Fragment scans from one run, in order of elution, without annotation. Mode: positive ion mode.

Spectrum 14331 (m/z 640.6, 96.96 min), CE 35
201.2:59 221.3:77 229.0:67 308.4:51 333.3:569 334.4:81 335.5:425 336.3:52 336.9:52 369.3:68 370.3:274 372.3:121 387.2:210 389.1:692 390.2:555 407.1:153 408.0:302 557.7:59 573.5:54 587.1:54 587.8:51 604.2:69 609.5:70 612.2:292 621.8:312 622.5:999 623.4:202 639.0:59

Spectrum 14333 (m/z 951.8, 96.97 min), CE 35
292.8:16 408.2:19 431.4:34 432.0:40 433.4:22 475.3:60 485.2:17 545.6:18 549.4:19 625.4:25 666.0:32 697.6:174 698.6:162 702.4:93 705.5:31 724.9:43 742.8:19 765.7:41 772.5:20 775.8:63 787.2:15 803.1:14 838.6:30 842.0:55 892.6:27 934.8:312 935.7:219 936.8:999

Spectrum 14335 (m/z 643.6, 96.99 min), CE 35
181.1:19 219.0:20 255.4:22 268.4:27 300.9:18 308.2:60 322.5:36 335.3:999 336.5:400 337.3:26 355.7:36 361.3:21 371.2:32 377.5:20 409.1:15 419.6:20 452.9:19 458.5:28 503.4:19 583.4:25 584.1:16 592.0:28 594.2:15 597.5:14 624.7:34 625.3:134 626.6:25 643.4:33

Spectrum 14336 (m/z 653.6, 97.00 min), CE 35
191.0:29 201.0:47 215.1:23 219.0:45 243.1:22 265.2:30 313.3:21 332.9:21 333.6:22 355.2:74 383.3:138 387.1:19 389.3:35 401.2:26 403.3:109 404.5:23 439.3:41 443.4:24 471.3:52 493.6:20 553.4:20 599.5:88 611.6:23 612.9:20 617.4:32 634.9:103 635.5:999 636.5:27

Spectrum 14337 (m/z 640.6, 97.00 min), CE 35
234.9:55 250.6:50 253.3:96 259.3:58 283.3:99 333.4:817 335.5:191 369.2:61 371.2:140 372.3:197 387.4:126 388.1:161 389.3:434 390.3:400 406.8:109 407.9:195 492.2:48 554.6:117 573.5:100 580.6:79 584.0:76 595.7:64 605.0:96 605.9:60 608.8:75 612.4:347 622.2:999 623.3:144

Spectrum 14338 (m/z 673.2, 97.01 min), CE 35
266.2:62 313.3:79 322.1:72 336.5:168 349.3:61 372.1:60 388.7:148 390.8:92 406.8:56 411.0:62 419.8:109 467.5:107 471.5:74 499.0:62 501.4:150 541.4:165 558.6:115 611.9:130 615.4:127 626.6:198 627.6:93 628.2:112 629.9:74 635.9:69 636.8:185 654.5:999 655.5:283 656.5:91

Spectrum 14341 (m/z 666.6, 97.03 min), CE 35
309.2:132 310.3:72 311.1:329 312.6:86 336.0:111 345.3:61 361.3:73 389.5:128 395.3:92 415.3:106 417.1:166 439.4:77 465.2:88 495.4:122 499.5:71 504.5:112 527.7:82 551.4:71 554.2:73 579.6:77 596.9:67 607.1:71 611.3:67 618.0:148 631.6:124 636.2:103 649.4:999 650.4:308

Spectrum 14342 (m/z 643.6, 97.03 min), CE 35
289.0:35 294.2:53 308.9:49 335.4:249 336.5:395 337.4:110 339.4:51 356.9:44 371.4:95 372.6:48 374.4:34 459.2:999 467.5:46 486.9:35 511.6:49 523.3:41 530.5:37 577.1:46 587.6:43 595.1:40 598.4:68 599.4:40 603.1:66 608.7:45 609.4:41 626.6:238 627.4:202 635.7:93

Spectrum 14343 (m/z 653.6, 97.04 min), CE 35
189.0:28 201.0:89 215.1:33 217.1:55 219.0:60 233.0:63 262.9:36 265.3:36 323.4:110 327.3:52 333.1:58 369.2:36 383.2:345 385.2:30 387.2:27 389.1:94 401.2:142 402.3:64 403.2:72 443.2:40 453.5:50 471.4:28 552.3:27 599.4:93 617.9:44 634.9:172 635.5:999 636.6:73

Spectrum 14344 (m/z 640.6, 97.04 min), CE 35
182.3:76 191.0:60 229.2:64 236.4:61 312.7:75 333.4:360 335.5:476 371.3:96 373.2:64 387.2:102 388.5:337 389.6:329 390.3:482 404.6:58 406.8:264 503.3:74 541.4:87 545.2:64 573.2:104 580.7:71 591.4:106 594.5:143 599.2:81 604.3:125 612.7:92 621.5:58 622.5:999 623.4:142

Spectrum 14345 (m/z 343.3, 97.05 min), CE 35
108.9:20 111.0:16 117.0:10 122.9:31 131.0:14 132.9:13 147.0:12 161.2:12 175.1:17 240.4:19 247.3:12 249.1:23 255.2:16 283.3:19 300.9:15 301.9:20 307.2:69 325.3:999

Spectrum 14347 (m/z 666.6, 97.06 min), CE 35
220.7:80 230.3:123 263.2:71 287.4:73 306.2:214 311.4:397 336.2:158 345.2:125 372.2:76 407.1:75 429.1:77 439.2:181 445.2:75 499.6:174 525.6:92 537.3:98 545.0:134 555.3:74 577.6:77 604.6:180 618.6:80 621.8:120 625.8:140 631.1:103 633.2:203 649.3:999 650.0:559 652.0:126

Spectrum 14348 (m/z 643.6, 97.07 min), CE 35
224.3:45 309.2:54 335.5:586 336.5:525 337.5:202 343.2:36 364.3:43 371.3:103 415.4:92 417.5:39 429.4:41 459.1:999 462.5:76 503.1:117 537.3:40 548.3:60 577.0:69 578.1:49 587.4:41 588.1:72 590.6:50 595.0:38 599.8:42 602.8:75 620.8:87 626.6:200 627.3:299 643.3:77

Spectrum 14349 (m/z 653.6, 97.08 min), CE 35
201.1:36 204.9:29 218.9:63 233.2:40 265.3:58 297.1:29 299.1:41 309.2:29 323.3:32 327.3:44 333.2:40 341.1:39 369.2:61 371.2:52 383.3:134 384.5:30 387.2:85 389.3:81 401.4:170 403.4:100 406.9:31 443.3:53 445.2:47 523.5:34 599.6:91 616.9:30 635.5:999 636.6:54

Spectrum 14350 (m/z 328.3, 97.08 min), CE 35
96.9:13 108.9:17 111.0:22 111.9:14 123.0:12 128.9:29 129.9:26 131.0:17 143.1:23 144.0:20 154.9:12 155.9:21 213.0:14 214.1:60 222.1:13 227.1:20 228.1:57 240.2:12 249.4:27 250.2:59 268.2:12 282.1:79 292.2:38 297.0:25 300.3:25 309.2:13 310.2:999 328.1:19

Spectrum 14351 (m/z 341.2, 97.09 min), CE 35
106.9:15 120.9:30 135.0:17 143.0:40 151.0:17 157.0:31 159.1:20 161.0:30 168.8:21 173.1:22 183.0:17 187.0:15 203.0:19 205.2:16 209.1:21 211.0:33 213.0:21 217.1:17 247.2:44 251.3:23 267.2:16 271.0:18 283.2:25 295.1:24 299.3:39 305.3:45 323.2:999 324.3:18

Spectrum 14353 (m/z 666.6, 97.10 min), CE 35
245.1:94 281.1:74 311.3:434 312.3:173 389.2:72 403.2:62 415.5:142 417.2:229 453.5:71 457.6:104 461.4:98 515.9:90 527.6:100 535.3:65 551.4:79 580.5:70 581.2:65 582.0:123 593.1:94 596.0:97 600.3:95 604.6:63 609.6:142 610.9:136 623.3:84 631.5:168 632.6:85 649.5:999

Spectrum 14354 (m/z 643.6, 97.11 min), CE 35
281.1:54 305.3:50 327.3:49 335.3:417 336.4:704 337.5:179 351.3:54 371.3:117 373.0:57 374.0:47 393.2:54 414.2:59 459.2:999 496.1:45 519.1:41 520.6:80 574.6:44 577.2:76 591.5:44 595.3:172 597.8:52 599.5:88 602.6:42 608.3:58 612.8:59 621.7:60 626.2:120 627.1:290

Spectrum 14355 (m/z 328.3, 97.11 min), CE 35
97.1:16 110.9:12 111.9:15 128.9:28 129.9:27 130.8:12 142.9:30 143.9:24 155.0:13 156.0:15 184.1:22 186.3:14 199.2:12 200.0:18 213.1:32 214.1:50 227.2:19 228.1:50 249.2:22 250.3:62 254.2:13 282.3:64 292.3:35 297.2:14 300.3:14 310.2:999 311.0:13 328.3:14

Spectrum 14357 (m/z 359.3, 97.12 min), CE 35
109.1:15 133.0:15 134.9:48 149.0:23 150.9:12 173.3:11 207.9:12 231.3:16 233.2:29 247.3:71 251.3:317 259.4:10 265.1:208 269.4:20 271.0:13 273.9:14 285.2:17 299.8:21 310.2:23 315.3:54 317.3:11 323.3:28 328.2:18 341.2:999 344.0:43

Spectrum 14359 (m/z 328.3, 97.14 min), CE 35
94.9:16 95.8:14 97.0:12 110.9:24 129.0:29 129.9:29 131.0:12 142.0:13 142.9:29 144.0:23 155.1:18 156.0:15 158.0:15 200.0:19 213.1:35 214.1:62 227.1:24 228.1:61 249.2:28 250.1:68 268.3:19 279.3:12 281.7:23 282.4:64 292.2:64 297.0:17 310.2:999 328.1:21

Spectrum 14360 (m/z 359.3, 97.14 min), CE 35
108.9:11 121.0:26 133.0:27 135.0:10 154.9:16 233.2:32 247.2:86 251.1:389 253.2:19 265.2:199 271.1:10 291.6:18 313.3:21 315.3:34 317.7:15 323.2:29 324.1:11 327.1:16 341.3:999 342.1:11 344.3:12

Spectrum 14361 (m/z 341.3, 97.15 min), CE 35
109.0:26 111.0:20 120.9:37 130.9:14 135.0:42 143.0:48 146.9:19 149.0:16 159.0:47 161.1:17 169.0:28 172.9:71 183.2:18 186.9:15 189.1:20 196.2:14 214.1:26 229.1:15 231.2:15 247.2:88 251.1:41 255.3:16 281.1:20 283.1:15 295.3:47 305.2:59 323.2:999 324.3:23

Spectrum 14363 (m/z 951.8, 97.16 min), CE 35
276.8:11 431.1:60 433.2:28 449.2:38 541.3:28 599.4:10 605.0:11 609.6:21 661.6:31 671.6:32 697.5:95 701.4:33 831.5:16 849.7:25 851.5:55 853.5:13 877.5:26 889.6:20 890.7:47 893.4:11 898.4:14 909.2:20 920.5:16 933.6:168 934.5:14 935.8:999 951.8:100

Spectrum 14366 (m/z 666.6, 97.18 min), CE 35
253.5:132 261.4:124 311.3:301 312.5:385 337.3:272 361.5:123 382.4:160 390.4:234 393.2:143 405.1:166 415.2:182 423.5:268 425.4:137 440.5:283 473.5:153 494.5:125 517.3:170 564.0:200 573.5:184 581.4:136 601.2:285 605.7:283 608.4:144 619.3:319 622.3:485 623.7:135 650.2:999 651.2:541

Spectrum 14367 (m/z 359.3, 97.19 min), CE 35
120.9:17 123.0:11 135.0:19 137.0:12 149.1:18 165.0:28 173.2:17 209.2:11 211.1:11 233.3:30 247.1:50 251.1:365 253.2:14 255.2:11 265.3:138 313.1:32 315.1:36 323.2:48 328.1:15 341.2:999 342.3:19 344.2:26

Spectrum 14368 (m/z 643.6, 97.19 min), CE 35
213.1:230 269.0:139 309.4:202 319.2:129 335.1:131 336.3:229 337.4:246 338.5:182 349.4:103 353.1:115 356.0:143 373.4:186 401.3:146 407.4:145 459.2:429 460.3:987 465.2:141 515.5:290 525.8:182 554.9:143 565.5:149 587.5:197 599.3:376 604.3:267 607.2:112 610.4:213 627.4:999 628.5:468

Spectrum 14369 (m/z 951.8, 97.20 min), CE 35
305.1:26 409.1:25 431.0:129 447.3:31 465.3:32 473.2:20 509.3:44 554.4:26 607.6:48 619.3:43 626.6:27 653.6:33 678.3:35 697.5:289 698.6:24 700.9:29 701.6:25 709.5:23 741.1:58 769.6:19 771.6:41 835.3:19 908.8:26 913.9:47 933.3:105 934.2:67 935.7:999 951.7:123

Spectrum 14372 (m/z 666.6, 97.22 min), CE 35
193.0:90 215.2:139 221.0:120 283.0:86 311.3:431 360.4:113 367.2:103 373.4:96 417.4:132 424.2:113 432.1:101 435.1:126 441.2:137 484.5:117 554.7:89 601.1:186 605.5:179 611.3:93 612.4:122 618.8:203 619.8:106 632.5:166 633.5:102 636.7:297 637.4:159 649.4:153 650.5:999 651.3:184

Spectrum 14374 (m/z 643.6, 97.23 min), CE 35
201.3:160 269.3:147 319.4:124 335.5:632 336.4:244 337.4:563 338.2:165 415.5:117 429.5:271 459.1:999 460.2:721 470.0:140 475.6:127 531.2:132 542.7:118 557.5:229 559.8:193 571.5:205 582.0:118 583.7:122 585.1:298 591.7:190 599.1:495 609.5:295 610.6:145 627.1:691 627.7:400 628.4:119

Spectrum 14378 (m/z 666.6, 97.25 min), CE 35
282.1:97 283.5:127 311.5:343 312.3:133 319.2:113 331.8:172 393.0:146 418.6:169 450.5:180 464.9:114 469.9:221 523.4:118 529.4:115 552.2:188 559.7:214 563.7:97 565.6:148 567.4:92 593.3:152 612.6:114 619.2:884 623.6:101 627.2:169 631.5:105 632.7:143 633.4:262 650.3:999 651.1:212

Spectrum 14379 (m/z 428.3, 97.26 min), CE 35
156.9:140 185.9:96 189.1:142 201.1:165 223.1:232 227.1:175 237.5:96 269.3:116 283.1:106 306.0:126 312.9:149 323.2:118 336.6:128 342.1:163 370.1:121 371.3:104 379.2:999 382.0:368 383.1:212 385.5:112 387.2:621 392.2:126 397.0:448 400.6:144 404.9:327 409.7:403 410.3:999 411.3:120

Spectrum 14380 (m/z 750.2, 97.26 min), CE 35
325.4:308 347.5:422 371.5:188 390.7:442 404.4:305 430.5:574 467.3:208 493.5:251 510.1:302 547.1:195 557.5:207 593.4:215 603.5:267 605.7:193 627.7:202 643.5:235 644.2:227 650.6:258 651.6:229 660.0:321 676.3:240 681.5:191 682.8:226 695.0:344 703.5:362 704.3:340 731.4:999 732.5:629

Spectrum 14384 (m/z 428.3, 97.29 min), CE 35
137.0:115 149.2:95 151.0:190 182.0:125 218.8:331 236.0:114 270.1:89 273.8:165 287.4:91 292.0:174 297.6:128 311.3:94 322.3:84 333.3:91 336.2:176 340.1:99 354.2:130 364.6:120 368.3:145 370.3:116 372.3:168 379.2:500 382.2:262 387.0:257 392.5:108 397.0:343 410.3:999 411.4:413

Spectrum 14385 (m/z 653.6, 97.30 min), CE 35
201.1:107 201.8:45 205.0:59 215.2:76 306.7:42 323.7:56 351.0:42 355.2:124 368.8:43 370.1:50 370.8:45 382.6:45 383.3:284 384.4:219 386.0:110 390.4:50 402.5:38 404.4:54 472.2:39 559.3:50 567.0:79 584.7:38 599.6:37 600.8:135 608.7:104 623.4:39 636.4:999 637.7:129

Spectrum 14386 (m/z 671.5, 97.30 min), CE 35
265.2:67 280.5:57 322.2:31 335.4:63 349.4:47 369.6:27 382.9:22 407.7:39 419.1:62 424.9:23 455.2:27 481.0:38 483.7:31 507.5:26 523.4:28 524.5:29 567.3:29 597.4:27 600.9:43 613.4:34 625.9:46 626.8:35 627.5:30 630.0:36 635.4:43 639.3:81 652.8:73 653.5:999

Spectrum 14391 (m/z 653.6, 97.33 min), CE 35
201.1:52 205.2:44 215.2:72 219.0:46 220.2:69 286.4:43 313.2:79 333.2:44 355.2:75 356.4:48 372.5:52 373.2:51 383.2:203 384.1:75 389.3:57 401.1:101 402.3:56 403.4:90 419.4:40 444.3:53 472.4:50 494.8:44 569.5:85 605.5:64 618.3:106 622.5:74 624.7:82 636.4:999

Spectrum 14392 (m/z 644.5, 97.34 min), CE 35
253.0:23 265.1:23 267.0:22 275.4:28 295.0:34 309.1:64 310.8:29 327.2:35 335.4:749 336.5:760 337.4:299 341.0:28 353.0:34 371.4:65 403.5:25 412.0:25 415.3:39 459.3:999 542.8:26 556.6:37 573.4:43 598.6:62 602.7:32 608.9:45 626.6:226 627.4:113 629.1:31 644.6:25

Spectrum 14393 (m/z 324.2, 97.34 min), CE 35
212.1:39 268.1:999 306.1:24 307.2:49

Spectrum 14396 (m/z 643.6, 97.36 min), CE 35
223.3:16 306.3:15 308.4:85 309.4:68 332.9:16 335.4:999 336.4:280 337.6:51 363.5:16 371.8:80 379.4:22 393.3:23 413.5:17 428.0:20 436.5:24 445.9:34 505.9:15 513.6:24 533.3:15 534.2:62 552.7:20 567.1:17 583.2:21 593.8:33 597.0:19 625.5:205 626.2:30 643.7:35

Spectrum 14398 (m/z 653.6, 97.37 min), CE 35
200.9:44 215.2:36 219.1:68 250.9:39 266.6:33 285.2:37 303.4:33 317.2:37 326.9:79 344.5:38 371.4:65 372.4:112 383.4:127 384.3:43 386.7:35 389.2:39 390.3:47 401.2:98 402.1:33 404.0:50 406.9:36 573.0:76 587.5:39 597.7:46 600.5:41 605.2:112 608.2:37 636.5:999

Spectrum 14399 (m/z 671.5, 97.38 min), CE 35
265.3:99 335.2:23 363.3:35 364.4:24 399.3:84 401.0:34 417.3:30 418.9:65 419.5:91 425.4:37 433.1:50 447.8:43 450.9:22 455.1:41 469.3:29 485.3:36 513.4:47 514.0:29 539.3:25 567.5:26 603.2:28 624.8:83 628.5:23 632.7:23 634.8:55 641.5:50 653.4:999 654.6:26

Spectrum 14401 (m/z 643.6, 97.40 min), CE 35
191.0:22 220.4:33 274.9:26 284.2:25 292.6:35 308.3:22 335.4:999 336.5:455 371.1:32 372.0:80 389.3:22 393.4:27 395.2:29 444.9:22 446.1:63 453.9:109 503.5:23 515.8:19 531.5:22 548.6:38 553.5:23 555.4:34 599.2:22 602.1:27 613.4:26 625.3:173 626.2:66 643.9:23

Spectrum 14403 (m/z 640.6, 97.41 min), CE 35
205.0:186 219.1:98 283.2:176 333.4:980 335.4:633 370.3:230 371.2:152 372.3:226 373.4:133 388.3:139 389.3:610 390.3:783 406.9:382 407.8:348 485.1:128 494.6:103 514.5:115 556.0:113 573.3:322 584.4:120 591.4:180 594.6:114 608.9:98 611.6:260 612.6:376 621.8:419 622.6:999 623.4:152

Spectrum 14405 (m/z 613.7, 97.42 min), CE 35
199.4:61 265.1:37 283.2:47 305.3:143 306.7:191 307.4:999 308.4:116 309.3:102 325.3:45 335.4:62 416.3:41 455.2:54 495.3:69 525.3:73 528.8:45 531.3:45 553.3:41 555.5:77 564.3:68 567.5:126 571.4:37 577.2:100 580.4:41 582.5:67 595.2:250 596.1:47 596.8:90 597.4:66

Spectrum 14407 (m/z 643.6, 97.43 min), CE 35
275.2:14 281.2:24 308.3:61 309.4:14 312.5:14 335.3:999 336.4:244 350.9:12 355.1:28 372.2:19 393.2:12 445.4:32 446.2:12 455.4:40 461.2:20 493.4:12 495.2:14 499.5:14 503.3:25 538.3:27 540.2:18 582.4:14 584.4:36 585.2:35 607.4:17 625.4:44 626.5:48 643.5:51

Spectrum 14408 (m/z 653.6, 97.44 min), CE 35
186.8:29 201.0:30 219.1:27 233.1:48 247.0:34 265.3:43 307.2:25 327.2:32 333.3:25 355.3:77 369.1:31 371.1:41 383.3:250 385.3:41 387.3:42 389.3:40 401.3:112 403.4:83 417.1:34 425.2:29 443.5:71 471.3:27 475.2:30 529.4:32 599.4:34 617.6:29 635.5:999 636.2:68

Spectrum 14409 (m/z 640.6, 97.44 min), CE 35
220.2:69 275.0:82 306.3:62 320.2:67 333.4:668 335.5:460 369.4:117 370.4:88 372.2:114 387.0:100 388.2:133 389.3:370 390.4:395 406.0:93 406.9:257 407.9:123 457.2:76 573.4:67 591.3:268 594.5:162 598.3:67 605.5:69 611.4:80 612.6:341 620.5:61 622.4:999 623.4:119 638.7:59

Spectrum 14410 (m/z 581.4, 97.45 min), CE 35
174.8:70 282.5:73 295.1:57 305.3:67 311.7:130 385.2:120 423.6:68 481.5:69 483.5:55 485.5:70 497.3:127 511.4:54 519.3:118 523.2:64 531.3:59 533.3:56 534.9:174 535.5:57 540.2:87 545.2:172 546.1:88 549.1:65 549.9:114 550.7:56 563.1:999 564.3:92 565.8:87 581.3:55

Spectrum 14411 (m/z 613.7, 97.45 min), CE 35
305.3:274 306.4:314 307.4:999 308.3:350 309.4:103 310.1:78 325.5:46 327.2:39 340.5:52 349.2:82 434.4:40 455.0:104 469.5:131 473.3:103 498.4:42 539.1:96 546.4:59 553.3:40 555.0:49 559.7:46 564.4:121 567.0:91 567.7:55 568.7:52 572.1:69 582.2:52 595.5:847 596.6:92

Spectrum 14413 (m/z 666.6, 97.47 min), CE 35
295.8:48 301.1:95 311.2:250 373.0:42 377.3:86 386.9:57 389.3:65 406.9:96 435.3:119 439.2:46 494.9:44 513.4:53 535.4:47 549.4:85 565.5:69 574.5:70 579.6:50 607.6:105 621.3:228 622.3:62 625.8:80 626.5:88 632.4:79 637.1:64 639.4:47 649.0:82 649.6:999 650.6:49

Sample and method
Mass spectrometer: LTQ-FT (Thermo Fisher Scientific)
Sample: blank injection
Project: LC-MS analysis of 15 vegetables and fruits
